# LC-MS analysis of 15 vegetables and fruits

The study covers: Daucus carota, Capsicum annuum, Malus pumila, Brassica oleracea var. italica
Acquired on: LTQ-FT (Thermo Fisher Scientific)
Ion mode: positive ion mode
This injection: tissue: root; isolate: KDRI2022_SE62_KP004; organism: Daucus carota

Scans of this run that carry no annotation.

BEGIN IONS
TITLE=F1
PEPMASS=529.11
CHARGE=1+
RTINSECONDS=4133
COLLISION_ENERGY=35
162.93 4
167.75 6
181.26 4
185.04 53
192.96 3
209.13 3
229.03 100
279.89 6
295.40 5
309.33 4
313.99 6
320.16 3
325.10 3
337.25 4
347.28 3
352.93 7
366.27 7
368.26 3
369.30 5
372.48 2
377.49 8
391.17 16
392.00 5
423.23 3
425.25 4
433.26 5
440.31 3
455.18 4
469.24 6
483.19 3
492.28 9
493.43 10
497.27 7
504.39 5
511.16 31
512.05 4
END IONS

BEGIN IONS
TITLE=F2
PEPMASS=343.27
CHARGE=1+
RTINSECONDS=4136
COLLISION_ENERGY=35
185.10 1
307.23 3
325.23 100
END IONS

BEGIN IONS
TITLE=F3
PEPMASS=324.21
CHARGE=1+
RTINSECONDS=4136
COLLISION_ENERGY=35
212.00 3
268.13 100
306.12 1
END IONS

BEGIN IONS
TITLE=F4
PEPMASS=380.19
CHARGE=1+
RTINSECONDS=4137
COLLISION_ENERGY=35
140.98 2
153.07 4
154.03 2
164.93 4
165.90 3
181.35 2
182.05 17
184.04 3
192.98 75
194.95 2
197.92 16
210.00 2
211.38 3
212.06 12
228.02 7
239.10 2
240.23 11
248.21 2
259.23 6
261.15 5
271.92 2
274.34 2
276.22 9
291.07 14
293.27 3
306.31 3
307.24 2
320.00 2
334.21 32
335.28 7
336.22 6
344.72 5
345.41 3
352.28 5
362.23 100
363.18 16
END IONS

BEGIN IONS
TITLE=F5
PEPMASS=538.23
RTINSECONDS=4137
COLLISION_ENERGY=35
161.83 6
191.06 6
208.94 6
247.32 3
251.16 17
268.98 9
280.98 3
307.10 5
329.06 15
336.02 13
337.14 5
341.35 3
366.64 17
369.11 100
372.99 5
383.60 4
397.59 6
435.16 6
436.43 7
443.15 16
448.27 11
464.09 3
470.37 4
478.55 17
492.19 9
498.96 3
502.12 16
502.88 7
507.00 82
510.88 5
519.88 28
521.25 7
522.35 4
529.39 15
533.11 8
538.38 9
END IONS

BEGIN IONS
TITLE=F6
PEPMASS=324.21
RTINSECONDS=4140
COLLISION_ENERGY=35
212.07 3
268.10 100
306.13 2
END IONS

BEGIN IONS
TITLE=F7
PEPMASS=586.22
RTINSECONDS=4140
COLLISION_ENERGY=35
222.99 7
251.00 54
253.29 10
268.92 12
270.21 8
295.31 10
297.17 42
298.48 64
308.98 13
320.63 13
321.34 7
353.10 27
383.04 7
395.45 8
413.11 32
427.92 9
430.66 100
431.32 7
432.36 8
437.12 10
447.17 10
453.28 8
461.41 19
462.41 11
464.41 11
471.17 18
488.13 11
495.09 7
497.35 7
526.32 10
541.72 8
550.30 24
567.41 56
568.41 20
569.30 10
577.21 7
END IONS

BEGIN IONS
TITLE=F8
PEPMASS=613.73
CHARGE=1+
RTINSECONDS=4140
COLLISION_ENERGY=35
240.96 16
268.47 3
302.34 7
341.18 16
353.40 6
362.12 18
380.67 33
408.16 10
415.24 4
421.30 9
424.96 11
430.68 33
432.01 4
434.31 4
442.48 19
475.45 8
499.33 3
521.14 5
523.75 6
525.24 7
526.43 14
540.42 4
548.35 4
550.07 4
553.66 11
555.54 29
561.23 31
576.74 4
578.07 19
579.05 11
582.39 19
596.36 100
597.50 12
600.24 4
605.31 26
611.09 14
END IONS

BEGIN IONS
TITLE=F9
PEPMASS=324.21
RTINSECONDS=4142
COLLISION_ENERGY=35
212.06 3
268.12 100
306.15 2
END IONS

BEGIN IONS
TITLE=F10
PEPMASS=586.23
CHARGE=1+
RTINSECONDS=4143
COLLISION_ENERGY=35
199.15 9
209.16 8
251.08 35
268.84 12
275.11 5
285.04 7
297.09 19
298.38 23
299.12 13
319.36 7
323.21 4
327.32 5
353.38 15
358.33 7
367.14 5
372.36 7
409.58 10
412.83 32
413.58 5
415.22 5
430.87 100
446.25 4
447.76 4
462.71 28
463.47 11
497.47 8
501.17 4
515.97 6
523.35 13
524.05 4
525.30 7
544.60 4
567.20 41
568.35 34
576.28 6
576.99 8
END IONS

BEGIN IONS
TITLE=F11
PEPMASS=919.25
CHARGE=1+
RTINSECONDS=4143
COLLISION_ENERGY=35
287.04 100
288.09 33
441.23 1
567.38 1
625.24 1
787.41 2
847.10 1
END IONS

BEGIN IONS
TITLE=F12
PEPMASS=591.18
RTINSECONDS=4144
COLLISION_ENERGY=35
185.02 5
190.91 1
199.12 1
204.96 1
209.14 2
251.04 1
291.12 5
321.31 1
351.02 1
353.19 1
357.42 1
413.89 1
425.07 1
444.39 1
452.63 13
453.23 100
461.23 2
501.14 2
531.21 1
547.28 3
559.30 3
573.01 5
END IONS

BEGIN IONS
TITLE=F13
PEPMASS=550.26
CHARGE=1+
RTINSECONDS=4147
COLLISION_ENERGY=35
169.17 1
187.15 1
189.04 3
199.12 5
227.27 2
259.47 1
274.13 45
277.16 100
308.16 11
309.27 2
318.14 4
333.32 2
362.18 3
364.12 2
371.21 2
383.95 2
389.33 2
403.24 30
413.38 1
421.06 25
451.44 2
475.29 14
476.15 2
486.38 4
489.88 2
496.51 2
503.79 2
505.25 1
514.28 1
516.28 2
518.43 2
521.65 2
529.71 2
532.18 10
533.12 3
540.97 2
END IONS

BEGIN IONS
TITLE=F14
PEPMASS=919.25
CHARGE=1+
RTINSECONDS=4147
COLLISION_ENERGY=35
287.07 100
288.09 27
695.52 1
789.78 1
901.97 2
903.27 3
END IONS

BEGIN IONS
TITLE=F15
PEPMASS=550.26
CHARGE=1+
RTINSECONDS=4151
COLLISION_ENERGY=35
161.98 4
168.97 3
175.92 1
179.02 4
198.89 5
205.06 1
221.41 2
227.10 1
235.17 1
245.09 2
259.23 1
266.03 2
274.13 49
277.13 100
284.48 1
293.19 1
294.09 2
300.01 2
318.12 2
354.26 1
368.23 2
372.50 1
389.14 2
397.38 2
403.32 39
420.98 21
451.25 2
461.37 2
475.33 9
489.84 3
495.22 3
503.60 2
504.94 6
513.59 5
514.38 2
532.16 16
END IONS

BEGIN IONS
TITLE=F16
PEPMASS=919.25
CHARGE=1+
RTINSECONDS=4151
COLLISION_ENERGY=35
287.03 100
288.08 17
582.15 2
626.34 2
901.36 2
END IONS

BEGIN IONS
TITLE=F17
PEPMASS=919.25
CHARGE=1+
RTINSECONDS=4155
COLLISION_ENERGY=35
287.11 100
581.33 1
END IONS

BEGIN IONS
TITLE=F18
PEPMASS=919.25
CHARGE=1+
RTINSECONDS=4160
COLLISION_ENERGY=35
287.03 100
581.05 2
END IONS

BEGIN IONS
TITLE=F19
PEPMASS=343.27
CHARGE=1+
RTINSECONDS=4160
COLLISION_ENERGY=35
240.31 1
307.22 4
325.20 100
END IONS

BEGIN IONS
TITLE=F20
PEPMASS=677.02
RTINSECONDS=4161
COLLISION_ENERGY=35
190.95 11
198.16 26
265.20 23
311.27 47
337.27 21
350.12 21
355.03 19
366.22 16
372.83 24
388.36 16
415.08 43
416.48 12
417.35 12
419.49 50
441.30 14
448.05 13
457.34 22
459.26 26
470.62 13
489.26 100
503.30 28
509.22 18
511.24 25
516.06 44
533.18 31
581.39 57
588.47 24
594.43 47
611.99 62
630.09 35
631.31 32
632.12 39
632.81 36
635.78 31
654.36 18
658.39 14
END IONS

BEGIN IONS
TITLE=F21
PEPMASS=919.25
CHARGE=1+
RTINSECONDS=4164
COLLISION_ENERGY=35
287.10 100
624.93 1
END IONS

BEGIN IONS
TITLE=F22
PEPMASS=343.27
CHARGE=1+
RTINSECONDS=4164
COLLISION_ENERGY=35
247.15 2
307.11 3
325.19 100
END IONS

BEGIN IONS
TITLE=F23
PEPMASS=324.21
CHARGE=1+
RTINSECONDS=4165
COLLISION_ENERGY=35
212.03 3
268.12 100
306.32 2
END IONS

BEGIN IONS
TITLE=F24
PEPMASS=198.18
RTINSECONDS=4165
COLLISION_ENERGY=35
66.82 23
68.87 46
69.83 7
70.94 12
71.95 19
78.87 25
80.90 53
82.24 10
82.98 95
84.87 11
85.90 16
92.84 47
94.91 57
96.06 11
96.96 100
99.96 39
106.93 66
108.96 14
110.00 6
110.95 37
113.96 30
121.01 49
123.07 9
123.99 8
124.97 24
128.02 33
135.06 12
139.08 13
141.90 6
151.99 24
156.02 20
163.07 15
167.95 5
170.02 13
180.08 47
181.14 15
END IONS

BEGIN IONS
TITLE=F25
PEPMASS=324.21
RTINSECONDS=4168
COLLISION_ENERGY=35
212.00 4
268.12 100
306.17 2
END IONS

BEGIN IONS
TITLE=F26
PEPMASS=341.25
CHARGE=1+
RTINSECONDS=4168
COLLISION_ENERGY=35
247.11 1
307.17 4
325.23 100
END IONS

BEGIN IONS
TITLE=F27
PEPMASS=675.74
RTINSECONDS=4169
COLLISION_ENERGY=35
201.06 16
261.23 16
281.29 15
359.28 12
362.67 19
385.33 37
397.53 21
419.28 43
441.14 56
458.03 17
501.27 7
514.27 9
515.29 30
529.01 7
546.47 14
547.16 6
554.92 11
556.34 30
565.05 11
577.55 19
581.10 21
611.31 27
613.25 26
615.07 60
619.20 58
631.80 6
639.16 34
656.59 16
657.42 100
END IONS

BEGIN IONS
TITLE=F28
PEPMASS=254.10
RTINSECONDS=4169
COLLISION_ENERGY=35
109.84 1
128.06 1
139.95 1
145.94 4
161.88 1
171.91 1
176.07 3
179.96 1
188.02 3
189.97 2
194.08 2
206.00 56
208.05 5
209.94 1
212.06 2
217.97 20
226.19 3
235.99 100
236.82 1
END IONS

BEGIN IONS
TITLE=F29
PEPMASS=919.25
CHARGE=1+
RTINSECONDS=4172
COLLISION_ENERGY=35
269.13 3
287.02 100
288.09 25
498.37 1
581.45 1
787.25 2
END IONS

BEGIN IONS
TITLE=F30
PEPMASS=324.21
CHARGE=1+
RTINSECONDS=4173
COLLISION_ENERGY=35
212.00 3
268.14 100
306.13 1
END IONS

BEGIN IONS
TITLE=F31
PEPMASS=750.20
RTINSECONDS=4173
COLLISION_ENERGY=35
263.00 22
352.02 16
367.01 9
388.32 19
464.20 18
499.86 19
525.39 6
540.21 18
553.13 26
559.22 44
580.19 34
588.09 34
595.70 62
633.09 21
650.27 13
660.80 19
669.32 30
671.67 100
702.94 55
705.14 15
706.91 9
710.05 49
716.81 6
730.11 17
731.91 61
END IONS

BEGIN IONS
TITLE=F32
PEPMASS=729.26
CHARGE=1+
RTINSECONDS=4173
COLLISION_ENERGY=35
208.06 56
325.34 44
327.20 27
346.05 32
352.30 20
364.26 18
366.22 38
384.25 34
395.11 61
469.26 46
479.49 32
480.57 51
527.29 100
536.10 37
539.10 26
548.27 54
565.42 40
573.53 16
582.10 96
588.04 59
600.31 23
602.61 39
606.48 19
643.10 24
647.04 54
669.49 91
671.54 25
687.69 36
688.48 27
694.61 50
700.14 57
705.20 56
710.22 30
711.60 60
END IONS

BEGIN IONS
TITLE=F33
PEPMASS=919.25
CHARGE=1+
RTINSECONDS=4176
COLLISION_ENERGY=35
287.02 100
288.13 27
626.42 1
739.34 1
788.10 2
902.66 3
END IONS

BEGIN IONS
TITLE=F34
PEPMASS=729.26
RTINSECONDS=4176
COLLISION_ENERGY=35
239.14 17
285.18 70
314.28 10
315.03 26
327.18 12
383.43 8
396.84 9
398.36 9
405.33 23
409.47 14
453.55 20
457.51 15
465.01 18
480.17 54
486.95 9
513.10 70
535.26 28
544.78 10
547.11 19
559.50 15
590.37 28
594.47 58
598.32 33
600.20 11
608.08 20
629.63 29
641.68 19
655.39 21
673.31 46
681.23 32
692.87 14
705.20 12
706.16 24
710.97 26
711.78 29
712.87 100
END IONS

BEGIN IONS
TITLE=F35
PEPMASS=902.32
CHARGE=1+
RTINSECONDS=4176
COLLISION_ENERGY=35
296.87 35
503.96 27
585.09 89
692.70 52
767.60 98
884.39 100
END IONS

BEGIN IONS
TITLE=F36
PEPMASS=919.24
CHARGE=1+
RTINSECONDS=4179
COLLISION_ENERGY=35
287.08 100
288.16 20
463.68 1
624.86 1
866.37 1
END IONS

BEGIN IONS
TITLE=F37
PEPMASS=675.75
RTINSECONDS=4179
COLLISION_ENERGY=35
221.74 14
238.28 33
263.31 22
267.10 23
340.38 24
345.19 21
369.04 24
373.47 11
397.90 22
409.03 49
415.07 12
419.14 21
423.46 8
441.10 20
443.86 7
463.04 16
471.62 24
473.23 26
487.24 8
500.44 9
509.48 33
525.50 12
529.06 10
541.29 23
546.17 17
587.45 50
598.16 7
611.52 10
615.30 9
631.38 44
639.12 25
641.31 43
645.12 33
657.31 100
675.47 7
END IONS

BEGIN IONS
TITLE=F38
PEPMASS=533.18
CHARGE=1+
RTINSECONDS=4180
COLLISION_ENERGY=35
160.95 2
162.97 7
184.88 2
232.91 3
271.10 1
287.08 1
291.29 1
311.16 4
323.11 2
325.34 1
352.96 1
369.10 1
372.79 2
395.06 100
403.01 1
445.28 1
489.27 2
514.29 2
515.39 5
516.18 1
END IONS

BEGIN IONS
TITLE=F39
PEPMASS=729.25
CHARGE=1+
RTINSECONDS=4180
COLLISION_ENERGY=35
230.02 30
315.26 40
387.04 43
394.87 14
398.48 38
407.13 14
425.14 48
431.36 33
459.12 32
481.20 15
497.45 49
507.03 24
513.26 51
568.20 20
572.60 28
574.54 15
581.01 45
589.67 24
591.09 100
616.25 30
621.40 20
635.26 26
637.08 30
642.94 15
648.35 36
654.31 72
661.13 23
666.15 12
670.29 23
684.42 27
688.77 97
692.06 57
693.03 46
699.96 13
708.62 61
710.46 99
END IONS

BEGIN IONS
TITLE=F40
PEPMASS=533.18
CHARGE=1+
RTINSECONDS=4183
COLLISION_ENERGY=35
160.86 2
163.04 5
185.02 5
197.26 1
211.04 1
279.24 2
310.93 4
323.26 2
341.29 3
353.06 2
362.33 1
372.77 3
395.08 100
459.23 2
475.22 1
497.85 1
515.34 3
END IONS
